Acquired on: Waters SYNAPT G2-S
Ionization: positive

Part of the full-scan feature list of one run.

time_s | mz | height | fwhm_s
327 | 130.059 | 1.1e2 | 6
327 | 307.862 | 8.4e1 | 5
327 | 104.002 | 4.2e2 | 10
327 | 94.959 | 3.5e2 | 2
327 | 98.964 | 1.6e2 | 6
327 | 158.081 | 9.6e1 | 3
328 | 179.060 | 1.9e2 | 5
328 | 89.053 | 1.7e2 | 4
328 | 177.123 | 1.6e2 | 9
328 | 136.916 | 1.4e2 | 2
328 | 143.035 | 1.3e2 | 6
328 | 284.291 | 1.2e2 | 4
328 | 92.959 | 1.1e2 | 3
328 | 90.969 | 9.4e1 | 6
328 | 111.962 | 1.6e2 | 20
328 | 218.106 | 1.6e2 | 11
328 | 247.891 | 1.6e2 | 7
328 | 97.955 | 1.5e2 | 7
328 | 144.977 | 1.4e2 | 6
328 | 117.928 | 1.1e2 | 7
329 | 126.965 | 2.9e2 | 6
329 | 222.955 | 2.7e2 | 4
329 | 95.965 | 1.4e2 | 6
329 | 105.948 | 5.2e1 | 4
331 | 114.964 | 2.5e2 | 4
331 | 118.080 | 1.6e2 | 4
331 | 172.088 | 7.4e1 | 5
331 | 140.064 | 2.1e2 | 7
331 | 136.105 | 1.1e2 | 5
332 | 135.985 | 1.3e2 | 6
332 | 125.101 | 9.4e1 | 5
332 | 229.140 | 2.1e2 | 4
332 | 214.137 | 2.0e2 | 17
332 | 133.059 | 8.3e1 | 4
333 | 110.003 | 1.5e2 | 6
333 | 105.027 | 1.2e2 | 7
333 | 181.928 | 2.1e2 | 10
333 | 136.924 | 1.8e2 | 5
333 | 218.925 | 1.6e2 | 4
333 | 172.128 | 1.1e2 | 3
333 | 93.968 | 7.0e1 | 5
334 | 140.960 | 2.7e2 | 4
334 | 321.153 | 2.3e2 | 2
334 | 135.075 | 1.9e2 | 4
334 | 293.110 | 1.2e2 | 4
334 | 311.205 | 7.7e1 | 5
334 | 104.003 | 3.1e2 | 7
334 | 126.981 | 1.7e2 | 8
334 | 111.085 | 1.6e2 | 13
334 | 95.967 | 1.0e2 | 4
335 | 151.917 | 2.7e2 | 6
335 | 131.944 | 1.5e2 | 3
335 | 154.983 | 1.0e2 | 5
335 | 192.946 | 2.5e2 | 5
335 | 197.127 | 2.2e2 | 5
335 | 236.935 | 2.1e2 | 1
335 | 313.913 | 9.0e1 | 4
335 | 215.087 | 7.8e1 | 6
335 | 170.972 | 2.5e2 | 14
335 | 225.108 | 2.4e2 | 13
335 | 131.924 | 1.8e2 | 16
335 | 279.866 | 1.6e2 | 3
335 | 154.977 | 1.4e2 | 6
335 | 413.280 | 1.2e2 | 2
336 | 209.924 | 2.7e2 | 3
336 | 97.984 | 7.9e1 | 4
337 | 215.121 | 9.2e1 | 3
337 | 229.135 | 2.0e2 | 4
337 | 115.000 | 1.4e2 | 9
337 | 135.037 | 1.1e2 | 11
337 | 184.988 | 9.1e1 | 4
338 | 268.908 | 3.5e2 | 6
338 | 413.274 | 2.8e2 | 2
338 | 89.933 | 1.7e2 | 3
338 | 103.949 | 1.3e2 | 4
338 | 211.092 | 1.0e2 | 7
338 | 142.962 | 1.0e2 | 3
338 | 161.091 | 1.8e2 | 4
338 | 138.965 | 1.3e2 | 9
338 | 201.884 | 1.9e2 | 4
338 | 245.895 | 1.4e2 | 4
338 | 309.938 | 1.2e2 | 14
338 | 189.017 | 9.9e1 | 3
338 | 109.963 | 8.3e1 | 9
339 | 181.104 | 2.3e2 | 6
339 | 118.079 | 1.8e2 | 6
339 | 193.925 | 1.1e2 | 3
339 | 191.912 | 8.3e1 | 4
340 | 190.929 | 3.7e2 | 3
340 | 173.045 | 1.7e2 | 4
340 | 157.996 | 1.6e2 | 6
340 | 184.883 | 9.8e1 | 5
340 | 99.953 | 6.9e1 | 4
341 | 100.950 | 3.1e2 | 7
341 | 275.049 | 1.9e2 | 9
341 | 208.940 | 1.6e2 | 16
341 | 98.963 | 1.4e2 | 7
341 | 101.943 | 1.3e2 | 7
341 | 88.974 | 8.6e1 | 7
341 | 142.959 | 2.7e2 | 7
341 | 229.139 | 2.1e2 | 6
341 | 122.054 | 1.5e2 | 7
341 | 156.956 | 1.4e2 | 6
341 | 125.980 | 3.0e2 | 8
341 | 231.117 | 2.5e2 | 11
341 | 201.884 | 1.5e2 | 7
343 | 149.017 | 2.5e2 | 6
343 | 197.124 | 1.9e2 | 4
343 | 138.984 | 1.9e2 | 10
343 | 92.960 | 1.8e2 | 9
343 | 105.027 | 1.8e2 | 8
344 | 192.938 | 1.6e2 | 16
344 | 144.987 | 1.4e2 | 5
344 | 230.891 | 1.3e2 | 5
344 | 95.966 | 1.0e2 | 5
344 | 280.869 | 9.6e1 | 4
344 | 219.895 | 8.7e1 | 6
344 | 284.237 | 2.2e2 | 18
344 | 99.962 | 1.7e2 | 10
344 | 215.120 | 1.3e2 | 7
344 | 293.112 | 9.1e1 | 9
345 | 94.958 | 3.4e2 | 2
345 | 181.929 | 2.6e2 | 10
345 | 135.986 | 1.6e2 | 6
345 | 177.123 | 1.5e2 | 9
345 | 134.935 | 1.8e2 | 3
345 | 135.074 | 1.5e2 | 9
345 | 239.146 | 1.2e2 | 11
345 | 100.925 | 1.1e2 | 9
346 | 103.949 | 1.0e2 | 3
346 | 158.958 | 1.1e2 | 8
346 | 154.977 | 8.6e1 | 3
346 | 201.106 | 2.0e2 | 14
346 | 125.100 | 1.2e2 | 6
347 | 136.070 | 9.8e1 | 7
347 | 130.960 | 3.3e2 | 7
347 | 114.960 | 2.7e2 | 14
347 | 98.965 | 1.4e2 | 5
347 | 120.004 | 1.1e2 | 3
347 | 82.007 | 1.0e2 | 5
348 | 261.129 | 3.2e2 | 5
348 | 114.957 | 1.4e2 | 5
348 | 201.881 | 1.2e2 | 4
348 | 187.090 | 7.9e1 | 4
348 | 309.186 | 6.6e1 | 3
348 | 204.113 | 1.8e2 | 9
349 | 140.063 | 1.9e2 | 7
349 | 312.329 | 1.4e2 | 10
349 | 126.980 | 1.2e2 | 5
349 | 140.997 | 1.0e2 | 4
349 | 175.106 | 8.2e1 | 6
350 | 214.138 | 2.5e2 | 7
350 | 219.054 | 2.5e2 | 6
350 | 197.126 | 2.0e2 | 6
350 | 245.098 | 1.8e2 | 8
350 | 133.081 | 1.6e2 | 6
350 | 258.885 | 1.1e2 | 6
350 | 260.936 | 7.2e1 | 4
350 | 215.085 | 2.7e2 | 2
350 | 179.059 | 1.6e2 | 8
350 | 219.894 | 1.4e2 | 2
351 | 137.958 | 3.4e2 | 2
351 | 138.983 | 1.9e2 | 3
351 | 136.915 | 1.4e2 | 7
351 | 181.082 | 1.3e2 | 5
351 | 192.141 | 1.2e2 | 6
351 | 141.930 | 9.5e1 | 5
351 | 283.175 | 4.3e2 | 5
351 | 192.155 | 3.8e2 | 6
351 | 89.932 | 2.5e2 | 3
351 | 429.247 | 2.3e2 | 11
351 | 187.122 | 1.8e2 | 5
351 | 177.944 | 1.6e2 | 9
351 | 174.144 | 1.4e2 | 16
351 | 183.092 | 1.0e2 | 6
351 | 152.973 | 9.2e1 | 9
351 | 247.890 | 1.2e2 | 8
351 | 269.911 | 1.1e2 | 4
352 | 158.091 | 3.4e2 | 8
352 | 190.931 | 1.8e2 | 5
352 | 172.128 | 1.4e2 | 3
352 | 135.987 | 1.3e2 | 3
352 | 138.966 | 1.2e2 | 9
352 | 281.101 | 1.0e2 | 5
352 | 328.236 | 1.8e2 | 4
352 | 173.075 | 3.7e2 | 5
352 | 166.954 | 1.8e2 | 11
352 | 182.186 | 1.6e2 | 3
352 | 279.865 | 1.4e2 | 2
352 | 144.987 | 1.2e2 | 4
353 | 219.051 | 3.9e2 | 2
353 | 103.949 | 1.6e2 | 6
353 | 102.006 | 3.9e2 | 2
353 | 168.950 | 1.5e2 | 3
353 | 97.985 | 1.4e2 | 8
354 | 118.080 | 2.5e2 | 6
354 | 261.132 | 2.5e2 | 5
354 | 245.093 | 1.2e2 | 7
354 | 135.075 | 1.0e2 | 3
354 | 195.908 | 3.8e2 | 5
354 | 194.113 | 3.7e2 | 4
354 | 114.964 | 3.6e2 | 4
354 | 219.895 | 1.7e2 | 13
354 | 110.002 | 1.3e2 | 4
354 | 233.068 | 9.3e1 | 5
356 | 161.007 | 2.8e2 | 12
356 | 174.145 | 1.7e2 | 13
356 | 199.144 | 1.4e2 | 6
357 | 131.925 | 1.3e2 | 6
357 | 156.037 | 4.3e2 | 6
357 | 144.073 | 2.6e2 | 2
357 | 281.101 | 1.9e2 | 4
357 | 312.324 | 1.9e2 | 4
357 | 156.957 | 1.7e2 | 7
357 | 208.941 | 1.6e2 | 4
357 | 151.918 | 1.2e2 | 6
357 | 111.962 | 2.7e2 | 15
357 | 137.956 | 2.1e2 | 4
357 | 145.028 | 1.8e2 | 4
357 | 111.084 | 1.5e2 | 6
357 | 130.003 | 1.4e2 | 3
357 | 112.962 | 1.1e2 | 5
357 | 225.106 | 3.1e2 | 3
357 | 383.264 | 1.6e2 | 8
357 | 144.977 | 1.6e2 | 6
357 | 116.022 | 1.3e2 | 4
357 | 193.926 | 1.1e2 | 3
358 | 209.925 | 1.9e2 | 6
358 | 161.091 | 1.7e2 | 7
358 | 181.105 | 1.7e2 | 6
358 | 319.139 | 1.2e2 | 5
358 | 126.980 | 1.1e2 | 8
359 | 214.914 | 3.9e2 | 4
359 | 178.119 | 1.1e2 | 7
359 | 115.958 | 1.0e2 | 10
359 | 201.884 | 1.4e2 | 4
359 | 126.966 | 4.1e2 | 4
359 | 114.084 | 3.9e2 | 4
359 | 184.881 | 1.2e2 | 4
359 | 179.061 | 1.1e2 | 6
360 | 190.929 | 2.6e2 | 8
360 | 131.944 | 2.0e2 | 9
360 | 138.960 | 1.5e2 | 4
360 | 98.962 | 9.7e1 | 3
360 | 284.294 | 2.1e2 | 6
360 | 182.185 | 1.1e2 | 5
361 | 125.980 | 2.8e2 | 5
361 | 183.108 | 2.5e2 | 3
361 | 192.942 | 3.2e2 | 10
361 | 195.998 | 2.3e2 | 3
361 | 208.940 | 1.6e2 | 10
361 | 258.885 | 1.4e2 | 11
361 | 124.949 | 9.8e1 | 3
362 | 116.969 | 3.6e2 | 2
362 | 284.237 | 2.3e2 | 3
362 | 97.954 | 1.7e2 | 4
362 | 130.059 | 1.1e2 | 5
362 | 170.090 | 1.0e2 | 10
362 | 149.018 | 2.7e2 | 5
362 | 151.916 | 2.5e2 | 7
362 | 131.923 | 2.2e2 | 4
362 | 166.952 | 1.9e2 | 8
362 | 138.984 | 1.8e2 | 7
362 | 145.030 | 1.7e2 | 11
362 | 279.866 | 1.4e2 | 4
362 | 118.079 | 1.2e2 | 4
362 | 110.001 | 1.2e2 | 4
362 | 233.074 | 7.8e1 | 5
363 | 268.911 | 3.1e2 | 3
363 | 140.963 | 2.4e2 | 2
363 | 166.955 | 1.2e2 | 4
363 | 243.134 | 7.8e1 | 4
364 | 182.130 | 2.2e2 | 3
364 | 223.904 | 1.6e2 | 8
364 | 211.091 | 1.4e2 | 7
364 | 201.884 | 1.3e2 | 3
364 | 181.928 | 2.5e2 | 13
364 | 312.327 | 1.6e2 | 6
364 | 135.986 | 1.0e2 | 9
364 | 214.915 | 3.6e2 | 8
364 | 177.944 | 1.3e2 | 4
364 | 142.954 | 8.5e1 | 4
365 | 192.935 | 1.2e2 | 8
365 | 282.904 | 1.2e2 | 6
365 | 158.955 | 9.8e1 | 9
365 | 170.972 | 2.7e2 | 20
365 | 177.122 | 1.8e2 | 2
365 | 134.936 | 1.3e2 | 8
365 | 101.934 | 1.0e2 | 5
365 | 190.940 | 7.9e1 | 5
365 | 214.138 | 3.8e2 | 5
365 | 182.958 | 2.9e2 | 6
365 | 172.970 | 1.7e2 | 5
365 | 156.956 | 1.6e2 | 5
365 | 227.084 | 1.4e2 | 5
365 | 117.928 | 1.2e2 | 4
365 | 247.892 | 1.0e2 | 4
367 | 158.091 | 3.3e2 | 7
367 | 135.074 | 1.9e2 | 7
367 | 230.887 | 1.5e2 | 9
367 | 122.055 | 1.4e2 | 6
367 | 236.935 | 1.3e2 | 8
367 | 136.106 | 1.2e2 | 5
367 | 138.956 | 1.2e2 | 6
367 | 119.079 | 1.1e2 | 5
369 | 152.974 | 2.0e2 | 7
369 | 138.961 | 1.8e2 | 5
369 | 100.925 | 1.3e2 | 12
369 | 124.949 | 8.1e1 | 5
369 | 179.059 | 1.0e2 | 6
370 | 191.937 | 3.5e2 | 5
370 | 209.978 | 1.7e2 | 2
370 | 229.103 | 2.2e2 | 6
371 | 268.906 | 3.2e2 | 3
371 | 195.119 | 2.0e2 | 8
371 | 95.966 | 1.8e2 | 2
371 | 195.999 | 1.2e2 | 5
371 | 317.050 | 9.1e1 | 5
371 | 344.231 | 2.0e2 | 3
371 | 192.945 | 2.0e2 | 3
371 | 133.080 | 1.4e2 | 5
371 | 423.228 | 1.2e2 | 6
371 | 112.949 | 2.6e2 | 3
371 | 125.980 | 2.5e2 | 4
371 | 372.267 | 2.0e2 | 3
371 | 365.160 | 1.9e2 | 3
371 | 99.962 | 1.3e2 | 13
371 | 157.998 | 1.2e2 | 4
371 | 124.081 | 1.1e2 | 6
371 | 172.973 | 1.1e2 | 6
372 | 157.078 | 4.4e2 | 9
372 | 141.977 | 3.3e2 | 3
372 | 365.165 | 2.2e2 | 6
372 | 157.076 | 3.0e2 | 9
372 | 111.086 | 1.3e2 | 6
372 | 182.960 | 1.3e2 | 3
372 | 131.923 | 1.2e2 | 4
372 | 429.245 | 1.1e2 | 2
373 | 179.061 | 1.4e2 | 9
373 | 177.122 | 1.3e2 | 9
373 | 184.988 | 1.1e2 | 6
373 | 250.898 | 6.8e1 | 4
374 | 171.144 | 3.0e2 | 22
374 | 138.982 | 2.1e2 | 3
374 | 131.945 | 1.4e2 | 4
374 | 218.105 | 6.8e1 | 3
374 | 174.144 | 1.9e2 | 25
374 | 201.885 | 1.5e2 | 6
374 | 312.328 | 1.5e2 | 6
374 | 247.891 | 1.4e2 | 6
374 | 309.937 | 1.3e2 | 8
374 | 130.153 | 1.2e2 | 11
374 | 172.972 | 2.4e2 | 8
374 | 232.121 | 1.2e2 | 1
374 | 105.026 | 1.0e2 | 8
375 | 124.950 | 1.3e2 | 4
375 | 92.960 | 1.1e2 | 16
375 | 152.976 | 8.8e1 | 3
376 | 229.138 | 3.3e2 | 3
376 | 261.130 | 2.2e2 | 5
376 | 140.955 | 9.0e1 | 6
376 | 200.142 | 4.3e2 | 6
376 | 116.971 | 1.8e2 | 4
376 | 363.169 | 1.6e2 | 4
376 | 317.051 | 1.3e2 | 3
376 | 207.982 | 1.2e2 | 4
377 | 190.929 | 3.7e2 | 2
377 | 230.886 | 2.9e2 | 2
377 | 158.956 | 1.7e2 | 5
377 | 130.002 | 1.1e2 | 3
377 | 430.253 | 6.3e1 | 3
377 | 215.085 | 1.4e2 | 3
377 | 181.103 | 1.4e2 | 15
377 | 257.096 | 9.2e1 | 4
377 | 101.942 | 9.0e1 | 7
378 | 268.909 | 3.8e2 | 6
378 | 194.114 | 3.6e2 | 9
378 | 183.107 | 2.8e2 | 7
378 | 161.007 | 2.9e2 | 4
378 | 190.933 | 2.7e2 | 3
379 | 199.177 | 1.7e2 | 4
379 | 144.075 | 1.4e2 | 25
379 | 214.107 | 1.2e2 | 5
379 | 91.048 | 1.1e2 | 8
379 | 219.896 | 9.9e1 | 5
379 | 136.924 | 9.2e1 | 6
379 | 182.958 | 2.8e2 | 6
379 | 413.275 | 2.0e2 | 8
379 | 236.938 | 1.6e2 | 8
379 | 166.954 | 1.5e2 | 5
379 | 144.976 | 1.5e2 | 10
381 | 100.949 | 3.0e2 | 4
381 | 259.114 | 2.4e2 | 6
381 | 229.101 | 2.4e2 | 10
381 | 135.074 | 2.1e2 | 9
381 | 229.135 | 2.0e2 | 5
381 | 131.924 | 1.9e2 | 5
381 | 135.985 | 1.6e2 | 6
381 | 184.881 | 1.3e2 | 6
381 | 98.978 | 1.3e2 | 7
